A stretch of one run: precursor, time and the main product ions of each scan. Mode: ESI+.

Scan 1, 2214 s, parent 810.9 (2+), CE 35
mz = np.array([308.2,665.8,666.6,679.8,680.6,681.6,722.8,723.7,727.7,728.5,736.4,737.1,738.1,788.2,789.0,789.6,792.9,793.6,794.8,994.6,1065.6,1066.6,1164.6,1165.6,1166.6,1221.6,1222.7,1223.7])
rel_int = np.array([35,218,171,635,584,37,233,45,84,33,975,999,65,372,45,33,44,127,43,77,118,93,342,207,63,136,117,52])

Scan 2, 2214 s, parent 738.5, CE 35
mz = np.array([596.9,597.5,598.5])
rel_int = np.array([47,999,350])

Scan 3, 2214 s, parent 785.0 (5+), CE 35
mz = np.array([765.2,919.4,938.3,943.6,944.3,945.0,948.9,951.4,952.3,953.1,955.5,956.2])
rel_int = np.array([91,43,26,75,137,31,35,29,48,42,97,999])

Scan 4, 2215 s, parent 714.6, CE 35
mz = np.array([534.4,552.2,573.4,574.6,696.4])
rel_int = np.array([152,20,279,89,999])

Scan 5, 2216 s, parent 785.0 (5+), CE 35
mz = np.array([764.9,765.7,905.4,909.5,919.3,938.3,943.8,944.6,948.5,949.4,952.2,953.0,955.5,956.2,957.6])
rel_int = np.array([77,34,20,25,43,31,145,94,25,32,62,30,91,999,21])

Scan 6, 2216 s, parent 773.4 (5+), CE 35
mz = np.array([753.8,905.0,917.0,923.9,924.6,929.9,930.9,934.8,937.0,937.8,938.6,941.2,941.9])
rel_int = np.array([85,46,31,41,36,210,25,62,36,49,33,120,999])

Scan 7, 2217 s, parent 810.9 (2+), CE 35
mz = np.array([439.3,456.2,666.2,666.9,671.5,680.2,681.1,682.2,722.7,723.7,727.6,736.3,737.0,737.6,788.2,789.3,793.2,794.0,994.5,995.6,1065.6,1066.6,1164.6,1165.6,1166.6,1221.6,1222.7,1223.6])
rel_int = np.array([48,53,301,67,54,999,105,45,314,67,76,966,635,347,292,98,106,59,58,51,139,77,360,178,83,157,107,43])

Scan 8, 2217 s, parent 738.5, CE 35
mz = np.array([597.5,598.5])
rel_int = np.array([999,299])

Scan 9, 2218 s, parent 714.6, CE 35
mz = np.array([516.5,534.4,552.1,573.5,574.5,696.4])
rel_int = np.array([30,162,27,303,105,999])

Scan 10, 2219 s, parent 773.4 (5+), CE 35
mz = np.array([748.1,753.7,895.5,905.2,905.8,916.7,924.0,927.0,929.3,929.9,930.7,934.5,935.2,937.6,938.4,939.5,941.4,942.1])
rel_int = np.array([21,136,27,69,26,38,62,24,64,248,70,58,51,82,87,23,491,999])

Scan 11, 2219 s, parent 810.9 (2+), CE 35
mz = np.array([308.4,666.2,667.0,680.1,681.0,681.6,722.6,723.5,727.6,728.6,736.6,737.6,738.4,788.1,789.1,793.5,794.2,795.2,994.5,995.5,1065.6,1066.6,1164.6,1165.6,1166.6,1221.6,1222.7,1223.7])
rel_int = np.array([25,193,28,599,99,43,150,37,36,25,999,216,25,141,40,84,31,26,44,35,88,35,180,108,48,99,50,22])

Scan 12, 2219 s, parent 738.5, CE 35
mz = np.array([597.5,598.6])
rel_int = np.array([999,296])

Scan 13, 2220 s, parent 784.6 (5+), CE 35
mz = np.array([765.3,766.0,770.7,876.2,890.4,902.3,916.9,919.5,924.2,932.1,937.5,941.8,944.3,945.2,948.4,949.4,951.8,955.4,956.1,956.9,962.9,1183.3])
rel_int = np.array([63,23,21,20,22,23,26,47,20,36,41,30,148,20,60,79,87,139,999,105,29,34])

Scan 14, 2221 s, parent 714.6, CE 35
mz = np.array([516.5,534.4,552.2,573.4,574.6,696.4])
rel_int = np.array([25,155,25,305,120,999])

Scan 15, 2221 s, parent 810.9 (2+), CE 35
mz = np.array([308.3,439.2,456.4,666.2,667.2,679.9,680.6,681.7,722.6,723.6,727.7,728.4,736.7,737.6,780.5,788.1,789.1,792.9,793.7,994.6,1065.5,1066.6,1136.8,1164.6,1165.6,1166.8,1221.7,1222.6])
rel_int = np.array([32,23,20,147,47,350,296,48,152,49,68,30,999,259,24,190,59,35,39,47,76,51,26,194,113,37,96,64])

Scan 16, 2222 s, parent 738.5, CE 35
mz = np.array([597.5,598.5])
rel_int = np.array([999,376])

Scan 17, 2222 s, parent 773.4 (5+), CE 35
mz = np.array([753.6,755.3,904.8,905.4,916.9,923.9,924.8,929.4,930.1,934.8,937.1,938.2,939.1,941.3,942.0])
rel_int = np.array([77,25,36,35,24,28,22,76,163,32,47,73,40,221,999])

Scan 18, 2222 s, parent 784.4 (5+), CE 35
mz = np.array([742.1,765.1,905.1,905.9,919.2,931.0,931.8,936.6,938.1,939.2,943.6,944.3,945.1,949.0,951.4,952.2,952.9,955.8,956.6])
rel_int = np.array([21,129,21,30,49,22,32,24,48,22,95,177,35,49,50,76,53,999,687])

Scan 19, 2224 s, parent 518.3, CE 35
mz = np.array([184.1,185.0,500.4,501.5])
rel_int = np.array([999,42,485,103])

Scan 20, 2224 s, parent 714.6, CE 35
mz = np.array([516.6,534.4,573.5,574.6,696.4])
rel_int = np.array([22,165,323,100,999])

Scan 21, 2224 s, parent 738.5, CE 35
mz = np.array([597.5,598.6])
rel_int = np.array([999,351])

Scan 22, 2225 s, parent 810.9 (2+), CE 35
mz = np.array([308.2,456.3,538.5,666.2,667.2,671.3,680.1,681.0,722.7,723.6,727.9,736.4,737.1,738.1,788.2,789.2,792.9,793.7,994.6,995.6,1065.6,1066.6,1164.6,1165.7,1166.8,1221.7,1222.7,1223.6])
rel_int = np.array([45,32,29,252,46,36,848,220,181,61,79,810,999,62,281,82,50,106,67,29,112,90,258,174,43,153,75,36])

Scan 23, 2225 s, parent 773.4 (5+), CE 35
mz = np.array([730.6,748.2,753.6,754.8,755.9,887.6,895.1,901.2,904.9,905.6,912.2,917.5,923.5,924.4,927.4,929.3,929.9,930.8,934.5,935.2,937.1,937.9,938.7,941.5,942.2])
rel_int = np.array([21,55,163,33,22,20,29,31,71,37,33,43,50,27,31,91,303,23,64,26,50,128,75,995,999])

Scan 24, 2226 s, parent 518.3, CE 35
mz = np.array([184.1,185.1,500.4,501.4])
rel_int = np.array([999,49,447,117])

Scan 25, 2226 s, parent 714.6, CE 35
mz = np.array([516.6,534.4,573.5,574.5,696.4])
rel_int = np.array([20,159,317,93,999])

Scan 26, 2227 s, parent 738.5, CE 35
mz = np.array([597.4,598.5])
rel_int = np.array([999,356])

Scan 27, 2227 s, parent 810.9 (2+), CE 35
mz = np.array([308.3,439.3,456.3,666.1,667.0,680.1,681.0,714.7,722.7,723.5,727.7,728.7,736.6,737.5,788.0,788.7,792.7,793.4,794.2,994.5,1065.5,1066.5,1164.6,1165.6,1166.7,1221.6,1222.7,1358.8])
rel_int = np.array([23,33,27,180,33,585,148,24,202,41,62,26,999,202,132,95,22,85,33,58,92,53,194,153,32,90,63,23])

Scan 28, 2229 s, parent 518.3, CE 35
mz = np.array([184.1,185.2,500.4,501.4])
rel_int = np.array([999,36,480,100])

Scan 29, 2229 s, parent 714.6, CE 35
mz = np.array([516.5,534.4,552.1,573.5,574.5,601.6,696.4])
rel_int = np.array([27,155,22,331,93,22,999])

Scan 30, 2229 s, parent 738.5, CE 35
mz = np.array([597.5,598.5])
rel_int = np.array([999,383])

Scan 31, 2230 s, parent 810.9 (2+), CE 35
mz = np.array([308.3,538.4,666.1,667.2,671.2,679.8,680.6,681.5,722.4,723.1,724.0,727.5,728.4,736.4,737.1,787.8,788.7,793.2,794.2,994.6,1065.5,1066.6,1164.6,1165.6,1166.7,1221.8,1222.8,1358.8])
rel_int = np.array([64,41,296,35,35,568,468,67,116,105,37,45,79,959,999,145,118,123,84,67,163,74,314,169,56,121,107,36])

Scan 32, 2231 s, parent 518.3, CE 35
mz = np.array([184.1,185.2,500.4,501.5])
rel_int = np.array([999,44,481,114])

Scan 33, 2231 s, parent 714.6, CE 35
mz = np.array([516.5,534.5,573.5,574.6,601.5,696.4])
rel_int = np.array([33,141,344,131,22,999])

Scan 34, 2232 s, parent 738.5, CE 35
mz = np.array([597.5,598.5])
rel_int = np.array([999,373])

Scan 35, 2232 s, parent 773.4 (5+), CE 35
mz = np.array([748.0,753.7,754.4,877.5,905.1,906.0,909.7,917.1,924.4,929.6,930.4,934.2,935.0,937.3,938.5,941.4,942.1])
rel_int = np.array([46,130,22,26,55,39,23,24,44,269,132,37,50,61,72,525,999])

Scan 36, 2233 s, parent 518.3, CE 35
mz = np.array([184.1,185.2,500.3,501.5])
rel_int = np.array([999,50,449,114])

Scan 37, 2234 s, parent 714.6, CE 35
mz = np.array([516.6,534.4,573.5,574.5,696.4])
rel_int = np.array([25,158,347,132,999])

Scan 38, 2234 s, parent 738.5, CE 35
mz = np.array([597.5,598.5])
rel_int = np.array([999,372])

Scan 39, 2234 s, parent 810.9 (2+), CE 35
mz = np.array([308.3,439.2,538.2,665.9,666.6,667.6,679.8,680.6,681.6,722.5,723.1,727.4,728.1,736.4,737.1,780.4,787.9,788.6,792.9,793.7,994.5,1065.5,1066.5,1164.6,1165.6,1166.6,1221.6,1222.7])
rel_int = np.array([58,49,33,124,182,32,604,547,62,118,144,48,97,999,927,36,146,177,72,132,56,156,91,292,175,73,162,108])

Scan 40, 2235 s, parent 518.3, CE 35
mz = np.array([184.1,185.1,500.3,501.4])
rel_int = np.array([999,40,486,90])

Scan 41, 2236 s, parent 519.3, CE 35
mz = np.array([184.1,185.2,500.4,501.4,502.4])
rel_int = np.array([999,46,469,122,21])

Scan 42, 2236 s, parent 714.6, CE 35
mz = np.array([516.6,534.4,552.0,573.5,574.5,601.5,696.4])
rel_int = np.array([22,165,24,394,130,23,999])

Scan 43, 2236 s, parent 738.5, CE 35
mz = np.array([597.5,598.5])
rel_int = np.array([999,324])

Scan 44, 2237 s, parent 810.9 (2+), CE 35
mz = np.array([308.2,538.5,666.1,666.9,680.1,681.1,722.7,723.7,727.8,728.6,736.4,737.1,738.0,780.6,788.1,789.1,792.8,793.8,794.9,994.6,1065.5,1066.5,1164.6,1165.6,1166.6,1221.6,1222.7,1223.7])
rel_int = np.array([44,30,304,55,999,188,288,45,82,42,997,867,72,28,320,58,42,80,41,55,145,92,285,168,78,132,75,33])

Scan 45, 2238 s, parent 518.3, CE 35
mz = np.array([184.1,185.2,500.4,501.4])
rel_int = np.array([999,30,438,92])

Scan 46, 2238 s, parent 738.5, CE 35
mz = np.array([597.5,598.5])
rel_int = np.array([999,341])

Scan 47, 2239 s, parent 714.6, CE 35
mz = np.array([516.6,534.4,552.2,573.5,574.5,696.3])
rel_int = np.array([28,152,23,403,139,999])

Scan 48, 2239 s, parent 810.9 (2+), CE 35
mz = np.array([308.2,538.3,666.1,667.2,680.1,681.1,722.7,723.7,727.7,728.5,736.4,737.0,737.7,788.2,789.0,792.8,793.6,794.3,795.4,994.5,995.6,1065.6,1066.6,1164.6,1165.6,1166.7,1221.6,1222.7])
rel_int = np.array([40,44,252,53,999,167,217,41,71,97,782,712,285,263,42,51,95,37,32,75,28,143,94,340,161,87,152,123])

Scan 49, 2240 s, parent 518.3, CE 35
mz = np.array([184.1,185.1,500.4,501.5])
rel_int = np.array([999,53,419,114])

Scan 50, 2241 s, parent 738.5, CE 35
mz = np.array([597.4,598.6])
rel_int = np.array([999,391])

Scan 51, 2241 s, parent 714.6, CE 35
mz = np.array([516.5,534.4,552.1,573.5,574.5,601.5,696.3])
rel_int = np.array([29,171,23,406,158,22,999])

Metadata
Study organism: Glycine max
Acquired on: LTQ-FT (Thermo Fisher Scientific)
Sample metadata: organism: Glycine max; tissue: green seed; cultivar: Kamogawashichiri
Title: Comparison of seed metabolites among soybean varieties
Accession: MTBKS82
